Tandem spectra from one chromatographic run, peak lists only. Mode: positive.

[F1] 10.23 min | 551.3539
100.0682 ... 7
148.0813 ... 5
155.0671 ... 9
156.0771 ... 11
186.0770 ... 6
188.0633 ... 5
199.1004 ... 6
259.1116 ... 7
298.9079 ... 6
360.0672 ... 5
425.2120 ... 9
465.2429 ... 14
466.2826 ... 8
467.2336 ... 7
532.7932 ... 5
548.3171 ... 5
548.4335 ... 6
551.3541 ... 100

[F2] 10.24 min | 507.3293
50.9656 ... 13
139.0717 ... 11
171.0576 ... 12
184.0288 ... 10
208.8920 ... 10
210.9426 ... 12
218.0724 ... 10
251.8989 ... 10
259.1147 ... 12
267.0949 ... 11
290.2761 ... 11
308.8912 ... 11
357.2325 ... 10
381.1966 ... 10
405.7122 ... 9
440.9980 ... 11
491.7555 ... 12
507.3268 ... 100

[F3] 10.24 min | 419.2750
109.0919 ... 11
136.9443 ... 11
153.0227 ... 12
155.0705 ... 10
156.0746 ... 11
184.0612 ... 8
185.0496 ... 11
243.0401 ... 9
267.2054 ... 9
332.8584 ... 11
337.0896 ... 7
345.7838 ... 10
353.4179 ... 9
365.7208 ... 7
366.1581 ... 8
383.3468 ... 8
417.3459 ... 8
419.2750 ... 100

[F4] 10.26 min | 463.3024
115.9591 ... 5
131.9680 ... 8
156.0846 ... 6
173.9740 ... 5
181.8109 ... 5
199.0920 ... 9
215.9669 ... 5
324.2292 ... 6
331.8112 ... 5
338.1562 ... 5
353.8030 ... 5
377.1942 ... 10
378.1906 ... 6
391.2019 ... 5
414.9291 ... 5
418.0894 ... 5
438.3221 ... 5
463.3027 ... 100

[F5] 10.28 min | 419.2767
142.0601 ... 9
156.9999 ... 9
173.0603 ... 9
198.8593 ... 8
234.8486 ... 7
252.8464 ... 7
257.0902 ... 10
293.1360 ... 6
295.9905 ... 8
310.8685 ... 10
312.3317 ... 7
333.1718 ... 8
351.9809 ... 9
369.0168 ... 9
385.8576 ... 7
392.4022 ... 6
416.2017 ... 10
419.2767 ... 100

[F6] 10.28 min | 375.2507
135.0781 ... 6
165.0281 ... 9
184.1261 ... 11
250.0127 ... 5
270.8572 ... 7
279.1576 ... 7
291.8566 ... 9
293.7921 ... 6
298.8427 ... 5
298.9149 ... 9
312.8132 ... 10
313.2106 ... 8
318.7973 ... 5
334.1219 ... 13
342.2188 ... 6
359.0346 ... 8
373.2379 ... 6
375.2500 ... 100

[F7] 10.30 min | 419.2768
95.0850 ... 9
155.0681 ... 9
171.0638 ... 7
173.0759 ... 7
176.9204 ... 7
184.0829 ... 7
184.9469 ... 8
222.1068 ... 10
253.9412 ... 10
259.0413 ... 7
276.9268 ... 9
294.1367 ... 9
329.1804 ... 9
333.1685 ... 10
382.1841 ... 8
388.8739 ... 8
400.7268 ... 8
419.2752 ... 100

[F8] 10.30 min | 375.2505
105.0401 ... 11
133.9254 ... 10
171.9246 ... 9
249.1020 ... 14
255.9949 ... 13
279.8156 ... 10
283.0068 ... 11
285.0034 ... 10
330.8416 ... 11
331.1562 ... 12
333.1596 ... 9
335.2019 ... 14
350.2525 ... 9
351.8093 ... 11
359.2455 ... 11
373.2061 ... 12
373.2420 ... 12
375.2501 ... 100

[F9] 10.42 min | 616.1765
135.0757 ... 13
195.0346 ... 13
317.8325 ... 13
319.0137 ... 11
393.9685 ... 18
395.1632 ... 14
398.9817 ... 12
436.9457 ... 12
471.7519 ... 13
472.0067 ... 13
498.1467 ... 14
499.1403 ... 13
520.1638 ... 14
525.1628 ... 15
557.1647 ... 41
558.1628 ... 35
614.1750 ... 24
616.1738 ... 100

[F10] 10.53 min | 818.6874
104.1086 ... 12
184.0731 ... 100
184.0994 ... 9
185.0739 ... 10
355.0642 ... 11
356.0726 ... 11
397.0108 ... 9
417.1389 ... 10
525.6322 ... 10
549.8078 ... 8
611.3928 ... 10
617.1572 ... 8
624.6763 ... 9
720.4191 ... 9
770.6175 ... 8
775.8245 ... 8
816.5142 ... 9
818.6904 ... 15

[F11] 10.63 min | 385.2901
179.0099 ... 11
184.0773 ... 8
209.1218 ... 8
220.9054 ... 9
271.0369 ... 12
286.9125 ... 10
311.9767 ... 12
322.1420 ... 10
324.3362 ... 9
326.8759 ... 9
327.2247 ... 14
338.3388 ... 9
341.8765 ... 9
374.7626 ... 9
382.2848 ... 10
383.2726 ... 9
383.4015 ... 8
385.2915 ... 100

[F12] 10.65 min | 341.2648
117.1394 ... 5
131.9292 ... 11
152.9588 ... 9
157.1269 ... 15
174.9429 ... 6
180.1048 ... 13
196.9186 ... 13
202.8116 ... 11
268.9890 ... 7
269.2923 ... 14
279.9784 ... 8
294.9209 ... 9
298.1557 ... 9
298.8254 ... 11
314.8238 ... 10
324.3330 ... 9
341.2652 ... 100

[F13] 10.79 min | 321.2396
110.1242 ... 8
121.0987 ... 7
131.9314 ... 6
157.0746 ... 8
172.1331 ... 6
207.1774 ... 6
211.0581 ... 7
262.8689 ... 6
278.2158 ... 7
296.7774 ... 7
305.2441 ... 7
306.2417 ... 6
306.2660 ... 9
310.0872 ... 6
319.0953 ... 7
319.1592 ... 10
319.3013 ... 8
321.2395 ... 100

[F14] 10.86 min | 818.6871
116.9631 ... 11
138.0515 ... 8
149.0602 ... 8
155.0111 ... 9
184.0733 ... 100
185.0833 ... 8
186.0732 ... 7
355.0755 ... 14
359.1099 ... 12
427.2027 ... 7
447.6900 ... 8
506.1866 ... 8
511.0597 ... 9
628.9016 ... 8
746.2517 ... 11
813.6581 ... 9
814.6729 ... 9
815.6859 ... 17

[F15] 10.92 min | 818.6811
84.8710 ... 10
109.0632 ... 8
160.0081 ... 8
184.0720 ... 100
184.1153 ... 9
185.0800 ... 11
189.0243 ... 9
227.2346 ... 9
404.0446 ... 8
422.9038 ... 8
524.7487 ... 11
664.6299 ... 15
682.7654 ... 9
727.4689 ... 9
759.9772 ... 8
815.6678 ... 8
817.0033 ... 8
818.6760 ... 16

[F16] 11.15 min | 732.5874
92.0584 ... 13
184.0740 ... 100
226.9530 ... 11
289.1833 ... 8
308.3082 ... 13
343.1866 ... 10
418.9802 ... 11
540.7471 ... 9
559.7385 ... 9
563.2100 ... 9
566.9573 ... 9
573.1081 ... 9
591.5676 ... 20
592.5644 ... 17
655.7986 ... 9
671.1180 ... 9
671.1747 ... 10
687.9849 ... 11

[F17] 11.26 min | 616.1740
113.9663 ... 16
136.0687 ... 14
214.0548 ... 15
261.0511 ... 18
440.0468 ... 13
456.0013 ... 16
479.4058 ... 14
489.1626 ... 16
497.0197 ... 14
508.9854 ... 15
513.1693 ... 14
517.7637 ... 14
535.4625 ... 14
557.1614 ... 33
558.1695 ... 33
559.1741 ... 17
614.1730 ... 18
616.1765 ... 100

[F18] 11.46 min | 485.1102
164.9821 ... 11
204.1160 ... 12
208.9984 ... 10
211.0236 ... 11
225.0638 ... 9
227.0209 ... 9
230.0932 ... 10
234.9887 ... 11
235.9679 ... 9
239.2311 ... 10
278.2450 ... 12
299.0615 ... 12
326.9194 ... 10
416.0354 ... 11
419.8392 ... 13
435.3019 ... 13
443.0335 ... 12
485.1122 ... 100

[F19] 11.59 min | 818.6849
136.9396 ... 8
183.8563 ... 6
184.0726 ... 100
184.0973 ... 6
185.0734 ... 20
186.0770 ... 7
206.8886 ... 6
213.0816 ... 6
261.0704 ... 6
264.3051 ... 6
394.3733 ... 7
602.1237 ... 6
612.6074 ... 7
731.9197 ... 6
815.6756 ... 13
815.7142 ... 8
816.6277 ... 6
818.6772 ... 7

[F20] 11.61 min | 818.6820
94.0006 ... 8
98.9843 ... 6
125.0019 ... 10
184.0735 ... 100
185.0768 ... 24
253.0390 ... 6
291.9922 ... 7
343.2194 ... 7
355.0753 ... 7
356.0611 ... 7
392.3743 ... 7
403.7406 ... 6
451.2382 ... 7
466.3316 ... 6
715.3430 ... 7
755.5167 ... 7
814.6836 ... 8
818.6887 ... 9

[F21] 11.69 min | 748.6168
124.9994 ... 18
184.0730 ... 100
185.0752 ... 12
264.2664 ... 16
390.4671 ... 13
467.2939 ... 13
495.2753 ... 11
505.1405 ... 11
526.9410 ... 13
530.1309 ... 14
541.1447 ... 12
563.5165 ... 11
632.1660 ... 11
644.0113 ... 12
665.0961 ... 12
678.4763 ... 14
710.4869 ... 11
746.6024 ... 11

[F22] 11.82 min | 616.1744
105.0666 ... 11
125.9881 ... 11
143.0427 ... 15
182.1944 ... 12
201.0558 ... 12
268.9825 ... 15
290.9302 ... 12
301.0529 ... 11
331.8149 ... 11
365.2421 ... 15
440.3138 ... 13
518.7005 ... 12
534.0146 ... 11
557.1622 ... 26
558.1706 ... 33
559.1632 ... 12
604.3062 ... 12
616.1731 ... 100

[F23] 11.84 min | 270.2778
116.1047 ... 8
124.0322 ... 7
125.0994 ... 11
140.9038 ... 7
144.1431 ... 6
158.1513 ... 8
173.1543 ... 8
179.8728 ... 6
187.8862 ... 7
188.8848 ... 6
191.0025 ... 5
197.1278 ... 5
199.1873 ... 9
203.8774 ... 9
221.9260 ... 7
244.9280 ... 6
268.2950 ... 6
270.2777 ... 100

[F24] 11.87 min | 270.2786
102.0906 ... 12
102.1087 ... 7
107.0913 ... 10
206.8913 ... 6
215.1788 ... 7
217.7730 ... 7
230.1593 ... 8
231.1556 ... 8
231.8482 ... 6
234.2395 ... 10
236.9213 ... 10
250.1005 ... 9
252.7987 ... 6
268.2884 ... 7
270.2760 ... 100

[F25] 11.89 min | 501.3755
131.9268 ... 11
164.9258 ... 15
251.8483 ... 9
263.0526 ... 12
299.0556 ... 10
318.9639 ... 8
323.2491 ... 14
325.8669 ... 9
369.0012 ... 9
371.9358 ... 9
375.1711 ... 31
378.1607 ... 10
461.8864 ... 12
478.9591 ... 13
487.2856 ... 16
498.2812 ... 13
499.3533 ... 10
501.3734 ... 100

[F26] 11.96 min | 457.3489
133.9691 ... 9
156.1368 ... 16
163.1159 ... 14
164.9157 ... 13
174.1472 ... 9
181.0933 ... 10
183.0433 ... 11
185.1443 ... 11
188.0334 ... 13
191.9323 ... 11
288.9434 ... 10
336.1999 ... 14
392.6581 ... 14
403.2138 ... 10
417.1999 ... 9
436.3087 ... 11
437.3033 ... 10
457.3503 ... 100

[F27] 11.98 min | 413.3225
124.9994 ... 8
144.9941 ... 10
157.0124 ... 8
166.9977 ... 8
175.1455 ... 8
184.0802 ... 9
191.1758 ... 11
207.0116 ... 8
225.0792 ... 7
225.8672 ... 8
235.9893 ... 10
304.8346 ... 8
317.8291 ... 8
377.2956 ... 9
384.7611 ... 8
396.4131 ... 11
397.3556 ... 9
413.3239 ... 100

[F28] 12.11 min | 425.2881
124.9971 ... 11
142.9452 ... 13
164.8774 ... 12
194.0808 ... 12
216.0439 ... 14
217.1634 ... 13
229.1533 ... 12
243.9180 ... 13
264.2727 ... 11
287.8056 ... 11
315.1625 ... 11
324.3294 ... 23
339.1659 ... 10
345.0043 ... 11
359.2906 ... 11
408.2547 ... 14
423.3164 ... 14
425.2852 ... 100

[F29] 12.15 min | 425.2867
124.9972 ... 8
158.0527 ... 9
184.0728 ... 7
185.0334 ... 7
186.9882 ... 7
188.9668 ... 10
212.2410 ... 7
222.1097 ... 7
256.2621 ... 7
258.8430 ... 8
324.3240 ... 7
340.3275 ... 12
366.6948 ... 7
377.2183 ... 7
385.7052 ... 7
395.9540 ... 7
405.1160 ... 8
425.2874 ... 100

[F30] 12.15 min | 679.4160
110.0950 ... 11
184.0709 ... 21
186.0705 ... 13
202.8966 ... 11
230.1324 ... 13
267.1340 ... 14
268.1226 ... 11
269.2696 ... 14
286.8824 ... 12
370.0102 ... 12
383.2496 ... 14
387.2723 ... 11
477.2730 ... 15
594.7954 ... 12
614.1830 ... 12
641.1240 ... 11
677.3906 ... 23
679.4160 ... 100

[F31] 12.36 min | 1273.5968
184.0747 ... 7
206.0545 ... 8
434.3109 ... 8
581.2378 ... 44
582.2476 ... 15
583.2599 ... 11
635.1329 ... 10
637.1083 ... 9
637.3040 ... 100
638.3131 ... 10
639.3018 ... 8
645.7474 ... 9
659.3030 ... 17
686.6503 ... 9
804.3753 ... 10
811.1492 ... 9
1130.6206 ... 8
1207.9020 ... 9

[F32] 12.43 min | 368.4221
96.0761 ... 12
111.1236 ... 12
125.0000 ... 32
154.1608 ... 10
160.1387 ... 11
163.1564 ... 12
166.0638 ... 11
184.0762 ... 11
199.0185 ... 12
244.8595 ... 10
264.2656 ... 10
265.2657 ... 17
265.2981 ... 12
266.2768 ... 10
293.2743 ... 14
293.7477 ... 10
357.8000 ... 12
368.4217 ... 100

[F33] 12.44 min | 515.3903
102.0927 ... 11
125.0949 ... 12
140.9675 ... 10
149.0189 ... 11
167.0567 ... 10
173.9609 ... 12
177.1122 ... 10
246.9512 ... 11
254.1439 ... 14
269.1715 ... 10
333.1159 ... 13
340.2026 ... 11
381.3139 ... 11
458.7007 ... 10
474.9868 ... 12
512.4894 ... 10
513.5281 ... 10
515.3889 ... 100

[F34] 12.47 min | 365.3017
102.8775 ... 5
148.0570 ... 4
157.0620 ... 4
171.1148 ... 5
180.8765 ... 4
184.0726 ... 8
192.7758 ... 4
228.2423 ... 4
232.0844 ... 4
261.2726 ... 4
264.2674 ... 4
265.2753 ... 4
324.3185 ... 4
327.2211 ... 4
357.7886 ... 5
363.1402 ... 4
363.2539 ... 6
365.3012 ... 100

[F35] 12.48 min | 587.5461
76.9678 ... 10
115.0702 ... 10
169.9933 ... 8
184.0719 ... 16
197.0607 ... 8
235.1348 ... 10
239.1694 ... 10
240.9620 ... 13
268.0898 ... 11
282.1278 ... 9
286.2395 ... 10
287.9505 ... 9
330.0788 ... 9
366.2987 ... 10
368.2302 ... 10
482.0135 ... 11
585.5184 ... 9
587.5447 ... 100

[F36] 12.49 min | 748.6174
115.9633 ... 11
124.1185 ... 9
125.0030 ... 9
136.0640 ... 9
139.0997 ... 9
149.1305 ... 14
161.0265 ... 8
176.0303 ... 12
184.0315 ... 10
184.0730 ... 100
185.0764 ... 24
335.0415 ... 10
405.1975 ... 12
409.3075 ... 12
605.5444 ... 9
746.4302 ... 13
746.5972 ... 13
748.6177 ... 27

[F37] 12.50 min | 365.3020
113.1021 ... 4
120.0641 ... 4
123.8353 ... 3
158.1527 ... 3
159.8949 ... 4
172.1149 ... 4
179.0074 ... 5
184.0702 ... 11
231.2162 ... 4
237.2245 ... 3
242.1300 ... 4
264.2614 ... 4
325.1391 ... 4
356.0989 ... 3
358.0334 ... 3
362.8224 ... 3
363.2787 ... 5
365.3017 ... 100

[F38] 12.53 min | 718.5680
121.0988 ... 12
184.0722 ... 100
185.9919 ... 13
279.0414 ... 12
339.2853 ... 13
422.2661 ... 14
435.3414 ... 17
512.3503 ... 13
552.2297 ... 13
575.5304 ... 28
577.5527 ... 34
578.5029 ... 13
580.5510 ... 13
684.3867 ... 13
699.4853 ... 13
715.4179 ... 12
716.4698 ... 12
716.5414 ... 19

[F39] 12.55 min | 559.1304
201.0940 ... 10
221.0533 ... 10
223.0587 ... 9
266.0207 ... 9
266.9972 ... 9
278.2913 ... 10
283.0268 ... 9
286.0101 ... 10
302.0574 ... 22
328.1965 ... 10
335.9410 ... 10
355.0701 ... 11
359.0628 ... 11
428.4896 ... 14
441.9713 ... 10
510.1567 ... 11
539.7720 ... 11
559.1294 ... 100

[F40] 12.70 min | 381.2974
102.0565 ... 13
109.0982 ... 10
131.0811 ... 12
164.9667 ... 11
166.0562 ... 12
172.0053 ... 13
174.9954 ... 11
184.0708 ... 21
199.0302 ... 14
205.9746 ... 11
209.0500 ... 13
253.1371 ... 10
264.2791 ... 11
323.3099 ... 12
326.8581 ... 10
379.2999 ... 11
379.3949 ... 12
381.2993 ... 100

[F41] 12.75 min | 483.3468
105.0319 ... 23
113.9620 ... 8
133.0893 ... 8
171.0388 ... 11
173.0590 ... 12
177.0420 ... 8
201.0547 ... 100
202.0571 ... 18
213.0903 ... 12
215.0535 ... 9
239.0005 ... 8
257.0709 ... 10
296.1408 ... 9
424.3354 ... 8
425.1876 ... 8
465.3354 ... 10
466.3286 ... 11
483.3447 ... 29

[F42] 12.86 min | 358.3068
116.0511 ... 10
124.9971 ... 8
133.0710 ... 9
136.0687 ... 11
150.0667 ... 8
172.0914 ... 10
184.0769 ... 10
185.0523 ... 8
190.9091 ... 8
209.0529 ... 10
212.0470 ... 9
228.0803 ... 9
247.1574 ... 10
250.1824 ... 8
302.8075 ... 9
333.2973 ... 8
356.2910 ... 18
358.3058 ... 100

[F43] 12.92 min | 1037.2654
149.0428 ... 47
221.0843 ... 34
225.0412 ... 34
226.0400 ... 20
239.0944 ... 62
281.0492 ... 36
285.0062 ... 25
299.0619 ... 80
344.9744 ... 22
355.0688 ... 100
356.0690 ... 40
357.0665 ... 26
359.0292 ... 45
429.0861 ... 52
430.0868 ... 24
503.1089 ... 48
504.1088 ... 21
577.1273 ... 20

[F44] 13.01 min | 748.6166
124.9976 ... 9
125.0216 ... 6
164.0056 ... 9
184.0731 ... 100
185.0755 ... 16
285.0293 ... 6
289.0142 ... 6
491.3015 ... 5
603.5298 ... 14
604.5339 ... 11
605.5497 ... 8
606.5493 ... 16
607.5616 ... 7
709.3663 ... 7
745.5660 ... 6
746.5606 ... 9
746.6132 ... 14
748.6169 ... 21

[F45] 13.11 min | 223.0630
109.8823 ... 34
116.9694 ... 37
120.9740 ... 37
124.0875 ... 33
137.9650 ... 31
141.9328 ... 35
152.9021 ... 40
155.9721 ... 53
164.0793 ... 35
182.9584 ... 32
191.0015 ... 71
192.0092 ... 34
197.9799 ... 54
205.1423 ... 34
205.1708 ... 40
207.0320 ... 52
209.0105 ... 100
223.0633 ... 69

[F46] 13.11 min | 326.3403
98.9853 ... 12
116.1095 ... 11
133.0823 ... 16
154.9640 ... 13
171.1122 ... 11
195.1705 ... 12
214.2205 ... 11
219.0950 ... 13
220.8640 ... 11
233.8988 ... 12
235.2079 ... 11
256.2599 ... 32
278.2546 ... 12
282.2747 ... 13
285.2735 ... 23
307.2930 ... 14
322.0671 ... 11
326.3394 ... 100

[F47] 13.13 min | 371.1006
149.0457 ... 37
167.0555 ... 20
265.0178 ... 18
266.9956 ... 31
267.9967 ... 17
268.9792 ... 33
281.0504 ... 16
283.0380 ... 24
283.6924 ... 15
285.0075 ... 80
286.0164 ... 32
299.0644 ... 38
300.0598 ... 16
355.0680 ... 87
356.0656 ... 53
357.0652 ... 38
368.4221 ... 86
369.4251 ... 100

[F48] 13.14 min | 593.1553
220.1732 ... 10
221.0834 ... 17
239.0945 ... 26
266.9975 ... 12
285.0096 ... 14
286.0105 ... 13
299.0587 ... 20
300.0613 ... 16
309.3229 ... 13
310.3094 ... 22
355.0692 ... 100
356.0724 ... 31
357.0703 ... 19
416.0316 ... 11
418.9933 ... 19
419.9933 ... 19
433.2838 ... 11
491.0500 ... 13

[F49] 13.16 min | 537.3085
115.0595 ... 4
149.0430 ... 6
223.0587 ... 5
225.0411 ... 4
282.2776 ... 17
283.2742 ... 5
284.2986 ... 4
299.3001 ... 8
300.0612 ... 7
311.2858 ... 4
355.0633 ... 6
381.8022 ... 8
453.7860 ... 6
487.4794 ... 5
509.9942 ... 4
520.4687 ... 7
535.3926 ... 5
537.3074 ... 100

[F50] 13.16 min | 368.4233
114.0956 ... 4
132.0865 ... 4
132.9699 ... 4
145.0991 ... 3
145.1279 ... 4
166.1072 ... 4
185.9536 ... 3
204.1837 ... 4
219.2094 ... 3
233.2242 ... 3
277.2208 ... 3
285.0020 ... 4
286.0139 ... 4
299.0627 ... 4
300.9868 ... 3
355.0697 ... 9
356.0696 ... 3
368.4219 ... 100

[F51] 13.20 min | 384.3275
109.1044 ... 7
113.9705 ... 8
130.0521 ... 8
132.0456 ... 8
133.0961 ... 7
135.1127 ... 8
136.9233 ... 7
174.0789 ... 7
189.1252 ... 8
208.9867 ... 8
213.1541 ... 9
229.2284 ... 11
339.7994 ... 7
365.3596 ... 8
367.3229 ... 7
368.3676 ... 9
382.2862 ... 8
384.3281 ... 100

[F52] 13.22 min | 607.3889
166.1330 ... 9
223.0609 ... 13
223.9680 ... 9
225.0448 ... 15
307.1087 ... 12
310.3091 ... 11
327.0757 ... 15
355.0640 ... 11
383.1416 ... 59
384.1426 ... 11
439.2022 ... 57
440.2072 ... 15
495.2669 ... 56
496.2669 ... 25
551.3271 ... 43
552.3264 ... 9
586.3028 ... 10
607.3914 ... 100

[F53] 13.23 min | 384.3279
109.1014 ... 11
126.0572 ... 10
132.0502 ... 16
139.1068 ... 9
145.0562 ... 9
146.1164 ... 9
177.1795 ... 10
184.0728 ... 13
258.1620 ... 9
264.2678 ... 18
267.2606 ... 13
307.2896 ... 9
342.2965 ... 18
343.3060 ... 9
368.3981 ... 13
382.3972 ... 17
382.4560 ... 10
384.3283 ... 100

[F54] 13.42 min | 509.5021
183.0915 ... 12
226.2185 ... 15
227.2043 ... 11
254.2464 ... 33
255.2460 ... 26
265.1921 ... 13
271.2734 ... 14
272.2743 ... 13
281.1236 ... 10
281.2946 ... 13
282.2763 ... 99
283.2847 ... 24
336.8001 ... 13
381.3300 ... 13
383.3193 ... 10
453.7836 ... 11
489.8102 ... 19
509.5019 ... 100

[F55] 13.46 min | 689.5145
114.0638 ... 11
137.1047 ... 12
184.0686 ... 28
225.0610 ... 11
231.0044 ... 12
251.0444 ... 11
264.2790 ... 16
287.1044 ... 13
292.2979 ... 12
293.3047 ... 11
357.0857 ... 12
440.3175 ... 13
446.1115 ... 12
551.5204 ... 16
654.1444 ... 12
687.5201 ... 12
687.6727 ... 16
689.5124 ... 100

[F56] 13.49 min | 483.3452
105.0311 ... 11
171.0457 ... 10
173.0591 ... 13
197.0634 ... 10
201.0530 ... 100
211.0724 ... 17
213.0930 ... 12
217.0958 ... 8
239.2370 ... 8
241.0884 ... 9
277.2904 ... 11
375.1667 ... 7
423.3309 ... 8
441.3318 ... 10
465.3292 ... 9
468.4112 ... 9
481.4751 ... 8
483.3404 ... 29

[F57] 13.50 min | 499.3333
136.0407 ... 16
143.0520 ... 15
199.0371 ... 18
215.0684 ... 15
239.1047 ... 19
251.1011 ... 18
331.1466 ... 40
331.1883 ... 14
332.1424 ... 25
387.2048 ... 41
388.2208 ... 19
392.0157 ... 14
403.0136 ... 14
443.2697 ... 23
444.2767 ... 26
475.4003 ... 14
476.4057 ... 29
499.3343 ... 100

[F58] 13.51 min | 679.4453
166.1739 ... 15
185.1089 ... 13
196.0601 ... 13
197.0551 ... 14
245.2143 ... 14
250.1192 ... 14
399.1357 ... 20
455.1981 ... 31
456.2023 ... 39
457.2029 ... 21
511.2595 ... 100
512.2603 ... 49
537.5034 ... 19
538.5161 ... 14
567.3144 ... 21
623.3845 ... 26
661.6035 ... 17
679.4449 ... 96

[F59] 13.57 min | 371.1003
171.1172 ... 10
213.0523 ... 11
231.9722 ... 10
266.9961 ... 32
268.9868 ... 15
283.0277 ... 17
285.0092 ... 41
286.0056 ... 11
299.0597 ... 28
301.0680 ... 14
303.0182 ... 10
320.9195 ... 9
355.0685 ... 82
356.0662 ... 11
357.0646 ... 50
368.4226 ... 100
369.2923 ... 12
369.4275 ... 62

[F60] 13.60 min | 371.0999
137.1093 ... 8
149.0441 ... 7
175.1084 ... 6
221.0028 ... 6
266.9925 ... 7
268.9825 ... 15
285.0076 ... 15
286.0106 ... 12
297.9529 ... 6
299.0726 ... 8
300.0703 ... 6
312.1801 ... 7
317.1662 ... 6
355.0685 ... 34
356.0710 ... 10
368.4248 ... 100
369.3008 ... 14
369.4258 ... 29

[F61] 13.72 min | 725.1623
184.0728 ... 7
383.1417 ... 8
439.2004 ... 34
440.2010 ... 6
495.2653 ... 89
496.2687 ... 38
497.2811 ... 9
551.3281 ... 30
552.3293 ... 8
553.3366 ... 10
607.3884 ... 18
608.3926 ... 9
663.4519 ... 100
664.4531 ... 55
665.4559 ... 22
685.4332 ... 45
686.4387 ... 32
721.6085 ... 7

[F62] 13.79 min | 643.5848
121.0134 ... 30
122.9916 ... 18
137.0086 ... 31
153.0019 ... 22
155.0054 ... 18
156.0160 ... 14
171.0145 ... 29
172.1147 ... 14
173.0112 ... 14
179.9979 ... 13
225.0938 ... 18
345.1923 ... 16
346.2827 ... 15
347.1859 ... 14
391.3041 ... 36
555.2601 ... 13
641.9439 ... 14
643.5856 ... 100

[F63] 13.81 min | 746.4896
184.0746 ... 11
282.0470 ... 9
283.0482 ... 8
299.0591 ... 9
300.0630 ... 11
383.1383 ... 12
439.2053 ... 43
495.2649 ... 85
496.2707 ... 57
505.1119 ... 8
506.1031 ... 8
551.3279 ... 52
552.3318 ... 21
553.3468 ... 11
607.3897 ... 23
663.4514 ... 100
664.4556 ... 58
665.4578 ... 15

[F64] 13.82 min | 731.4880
184.0734 ... 60
439.1990 ... 30
536.3201 ... 22
551.3262 ... 21
589.5507 ... 33
590.5566 ... 29
591.3588 ... 37
647.4230 ... 87
648.4306 ... 40
686.4331 ... 100
687.4427 ... 77
688.4444 ... 36
691.4099 ... 51
691.9190 ... 49
692.4150 ... 33
699.4298 ... 27
704.3588 ... 26
731.4908 ... 32

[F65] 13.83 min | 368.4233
140.9415 ... 8
149.0407 ... 9
173.1281 ... 6
180.8097 ... 8
200.2014 ... 7
205.1538 ... 7
267.0059 ... 13
268.9368 ... 8
268.9755 ... 10
270.9678 ... 7
281.0510 ... 7
283.0340 ... 12
285.0079 ... 27
312.8376 ... 9
320.9800 ... 7
339.0377 ... 7
355.0697 ... 20
368.4232 ... 100

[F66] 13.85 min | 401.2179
147.1158 ... 20
191.1406 ... 18
218.0312 ... 16
222.0186 ... 11
262.0542 ... 20
278.0846 ... 19
280.0727 ... 11
291.0811 ... 11
352.6776 ... 100
353.1787 ... 45
353.6711 ... 50
354.1765 ... 24
354.6795 ... 17
360.1889 ... 15
389.7050 ... 28
390.7105 ... 21
391.2096 ... 16
401.2201 ... 12

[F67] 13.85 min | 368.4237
117.0942 ... 7
130.8991 ... 7
133.0159 ... 8
200.2070 ... 7
225.0432 ... 8
227.0127 ... 7
252.8620 ... 7
266.9977 ... 12
285.0062 ... 14
299.0696 ... 6
324.3185 ... 5
333.1159 ... 6
349.1333 ... 6
355.0727 ... 10
356.0679 ... 10
356.1099 ... 5
366.3732 ... 6
368.4249 ... 100

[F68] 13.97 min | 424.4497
133.1074 ... 2
148.1827 ... 2
195.0762 ... 2
203.0293 ... 2
213.0058 ... 3
256.2617 ... 24
257.2666 ... 5
258.2671 ... 2
262.0505 ... 4
284.3000 ... 5
303.9635 ... 2
353.1671 ... 3
353.6730 ... 4
366.3702 ... 6
390.2503 ... 2
390.7156 ... 3
411.2760 ... 3
424.4492 ... 100

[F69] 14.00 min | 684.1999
147.0663 ... 26
149.0438 ... 17
221.0843 ... 19
223.0670 ... 19
239.0941 ... 38
285.0087 ... 55
299.0611 ... 30
341.0139 ... 32
355.0690 ... 47
356.0699 ... 24
359.0306 ... 49
360.0304 ... 27
361.0261 ... 21
429.0866 ... 67
430.0849 ... 29
431.0931 ... 20
495.2640 ... 23
684.2025 ... 100

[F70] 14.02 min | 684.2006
149.0456 ... 19
150.0436 ... 15
167.0529 ... 23
221.0842 ... 19
225.0432 ... 47
239.0917 ... 29
266.9977 ... 14
281.0515 ... 15
285.0098 ... 21
299.0616 ... 23
341.0181 ... 32
355.0669 ... 22
359.0265 ... 40
418.9897 ... 14
429.0872 ... 57
430.0861 ... 40
431.0853 ... 16
684.2028 ... 100

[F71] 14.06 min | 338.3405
93.0738 ... 15
107.0845 ... 15
109.1021 ... 20
111.1192 ... 15
123.1182 ... 18
139.1113 ... 17
156.1439 ... 13
157.1615 ... 14
172.8821 ... 16
184.1682 ... 13
216.8584 ... 13
254.2576 ... 13
268.2946 ... 13
303.3057 ... 22
321.3151 ... 30
322.3285 ... 14
323.3594 ... 13
338.3405 ... 100

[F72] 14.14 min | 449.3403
187.0717 ... 13
199.0798 ... 17
207.0305 ... 19
209.0554 ... 19
223.0618 ... 100
224.0672 ... 15
225.0412 ... 42
225.0946 ... 13
226.0394 ... 35
227.0412 ... 18
342.9889 ... 21
359.0255 ... 31
360.0275 ... 13
361.0241 ... 16
429.0890 ... 27
430.0883 ... 30
431.0843 ... 56
449.3433 ... 46

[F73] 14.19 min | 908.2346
223.0631 ... 35
225.0415 ... 19
226.0481 ... 30
266.9961 ... 22
281.0497 ... 38
285.0083 ... 32
297.0847 ... 20
299.0590 ... 55
355.0699 ... 78
357.0652 ... 23
359.0223 ... 37
360.0264 ... 18
371.1000 ... 100
372.0983 ... 29
445.1178 ... 60
446.1220 ... 29
447.1180 ... 31
908.2333 ... 22

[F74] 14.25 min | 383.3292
93.0700 ... 14
115.9653 ... 14
121.0985 ... 16
125.1281 ... 14
129.0903 ... 15
135.1132 ... 23
147.0765 ... 18
147.1151 ... 14
149.0988 ... 23
163.1156 ... 15
169.0381 ... 15
171.1167 ... 14
177.1238 ... 14
197.1331 ... 15
326.9907 ... 15
372.0619 ... 15
372.0887 ... 15
383.3308 ... 100

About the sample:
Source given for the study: mixed oral bacterial isolates
Acquired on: maXis
Sample: medium: SHI medium with sucrose; material: biofilm extract
Project: LCMS data from oral isolates during in vitro metabolism of sugar and lactate
